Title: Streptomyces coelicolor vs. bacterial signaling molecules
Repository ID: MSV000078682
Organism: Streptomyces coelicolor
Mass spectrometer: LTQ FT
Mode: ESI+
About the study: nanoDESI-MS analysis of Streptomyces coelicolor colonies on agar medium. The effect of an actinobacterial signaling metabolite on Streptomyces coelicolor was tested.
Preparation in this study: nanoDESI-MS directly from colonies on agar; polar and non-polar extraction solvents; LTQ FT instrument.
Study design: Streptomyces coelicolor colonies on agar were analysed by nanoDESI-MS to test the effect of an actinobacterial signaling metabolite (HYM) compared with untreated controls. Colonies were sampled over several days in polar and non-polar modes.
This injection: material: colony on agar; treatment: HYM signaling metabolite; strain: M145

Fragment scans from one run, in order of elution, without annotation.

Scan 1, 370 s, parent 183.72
strong (>30%): 165.92
medium (5-30%): 164.93 174.48 136.95 141.80 171.28 167.04 154.97
weak (<5%): 139.97 112.00 85.00 156.08 152.92 160.41

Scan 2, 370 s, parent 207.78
strong (>30%): 189.83 122.76
medium (5-30%): 139.90 190.97 189.03
weak (<5%): 199.02 179.17 180.05 161.92 123.85 198.52 197.85 137.06

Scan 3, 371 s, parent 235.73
strong (>30%): 117.96 165.94 207.00 162.01 109.91
medium (5-30%): 148.90 189.96 217.01 137.85 191.97 131.98 166.94 208.00 218.07

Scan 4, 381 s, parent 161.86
strong (>30%): 142.90 132.82 89.85 143.94
medium (5-30%): 59.88 114.85 102.81 129.97 83.85 101.96
weak (<5%): 115.88 144.98 126.02 97.97

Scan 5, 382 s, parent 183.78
strong (>30%): 165.95
medium (5-30%): 164.92 141.85 136.90 174.52 166.95 171.46 154.89 137.96 155.98
weak (<5%): 162.56 159.81 139.96 173.90

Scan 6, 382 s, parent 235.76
strong (>30%): 117.93 165.92 207.04 162.02 109.89
medium (5-30%): 148.89 217.00 189.94 137.90 192.00 166.90 132.01 217.99 208.19

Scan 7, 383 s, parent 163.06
strong (>30%): 135.02 136.10 146.01
medium (5-30%): 145.01 121.08 107.02 151.95 72.90 104.71 140.92 153.19 122.04
weak (<5%): 132.87 148.04

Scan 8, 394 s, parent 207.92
strong (>30%): 189.90 122.73 139.96 181.05 190.95
medium (5-30%): 192.13 188.99 166.01 124.77 163.96 163.13 137.91
weak (<5%): 149.14 120.79

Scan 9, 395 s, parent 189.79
strong (>30%): 170.98 128.93
medium (5-30%): 129.96 142.99 172.04 125.93 59.85 157.96
weak (<5%): 143.96 172.98 146.95 85.89

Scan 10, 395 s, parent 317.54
strong (>30%): 299.02 169.91 300.13
medium (5-30%): 256.15 117.84 298.18 201.05 256.91 211.00 199.08 116.07 195.94 198.14 211.98

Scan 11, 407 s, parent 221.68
strong (>30%): 103.90 202.96
medium (5-30%): 175.00 177.04 117.84 204.04 163.02
weak (<5%): 205.06 133.86 176.07 178.13 132.81 116.91 200.51

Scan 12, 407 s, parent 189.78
strong (>30%): 170.99 128.95
medium (5-30%): 129.96 142.93 172.02 125.95 59.87 157.95
weak (<5%): 144.00 172.98 85.88

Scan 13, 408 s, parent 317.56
strong (>30%): 299.06 300.11 169.90
medium (5-30%): 256.24 117.95 298.04 201.00 115.84 274.10 284.05 198.01 175.03 188.90 257.01

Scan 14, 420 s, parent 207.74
strong (>30%): 189.86 122.70
medium (5-30%): 139.99 190.87 188.95 198.10
weak (<5%): 178.64 179.83 182.94 196.46

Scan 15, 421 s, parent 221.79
strong (>30%): 103.93
medium (5-30%): 203.01 203.98 174.88 176.91 176.03
weak (<5%): 118.01 133.99 162.77 132.80 178.01 212.61 205.04 212.03

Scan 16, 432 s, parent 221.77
strong (>30%): 103.88
medium (5-30%): 203.06 204.02 176.93 174.86 176.00 117.82 178.07
weak (<5%): 163.03 201.10 129.15 116.85 205.00 200.20

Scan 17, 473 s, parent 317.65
strong (>30%): 299.03 256.11 169.93 300.03
medium (5-30%): 248.86 181.98 187.93 171.07 284.31 301.11 166.01 282.03 229.34 256.75

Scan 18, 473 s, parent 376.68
strong (>30%): 229.93
medium (5-30%): 358.95 358.03 357.19 261.00 332.11 247.92 155.86 360.27 307.89 229.08 367.47 334.72 285.54

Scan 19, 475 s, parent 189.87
strong (>30%): 170.99 128.92
medium (5-30%): 142.90 171.96 129.92 125.97 59.85 172.92 158.00
weak (<5%): 146.94 143.99 85.95

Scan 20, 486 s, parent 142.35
strong (>30%): 97.02
medium (5-30%): 100.88 74.87 95.89
weak (<5%): 73.87

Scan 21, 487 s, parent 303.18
strong (>30%): 256.86 284.06 287.12 285.05
medium (5-30%): 245.05 256.13 286.08 122.75 244.04 189.08 212.16 242.94 185.10
weak (<5%): 175.05

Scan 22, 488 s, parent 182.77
strong (>30%): 164.93
medium (5-30%): 135.93 165.91
weak (<5%): 136.97

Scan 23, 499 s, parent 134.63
strong (>30%): 124.93 122.30 106.76 87.75 115.94
medium (5-30%): 113.36 85.91 105.86 116.92 123.05 84.93 86.77 91.05 113.98

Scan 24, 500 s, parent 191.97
strong (>30%): 173.85 172.98 122.74 183.01
medium (5-30%): 174.87 61.90 117.92 161.95 163.92 149.90
weak (<5%): 118.88 146.94 144.92 162.68

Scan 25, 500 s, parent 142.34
strong (>30%): 96.97
medium (5-30%): 74.86 100.89 95.87 73.94
weak (<5%): 122.91

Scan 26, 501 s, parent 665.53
strong (>30%): 523.20 605.23 647.18 619.26
medium (5-30%): 550.38 648.29 590.30 538.20 524.20 493.17 606.24 620.26 567.27 465.18

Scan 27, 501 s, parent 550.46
strong (>30%): 532.22 533.30
medium (5-30%): 408.32 514.41 522.25 509.41 429.40
weak (<5%): 504.34 467.45 508.42 367.09 306.30 436.32 505.46

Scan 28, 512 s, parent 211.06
strong (>30%): 192.05 109.93
medium (5-30%): 193.01 183.05 165.98 182.04 110.92 193.98 149.95
weak (<5%): 97.97 123.94 150.97 164.01 137.96

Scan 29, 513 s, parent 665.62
strong (>30%): 523.17 647.20 605.30 619.25 590.30 648.25
medium (5-30%): 524.12 493.13 606.33 550.36 538.16 567.30 480.05 620.31

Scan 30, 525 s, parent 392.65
strong (>30%): 377.24 295.14 252.05
medium (5-30%): 175.04 378.24 246.00 253.03 238.04 230.05 360.27 375.21 239.01 292.07 160.97
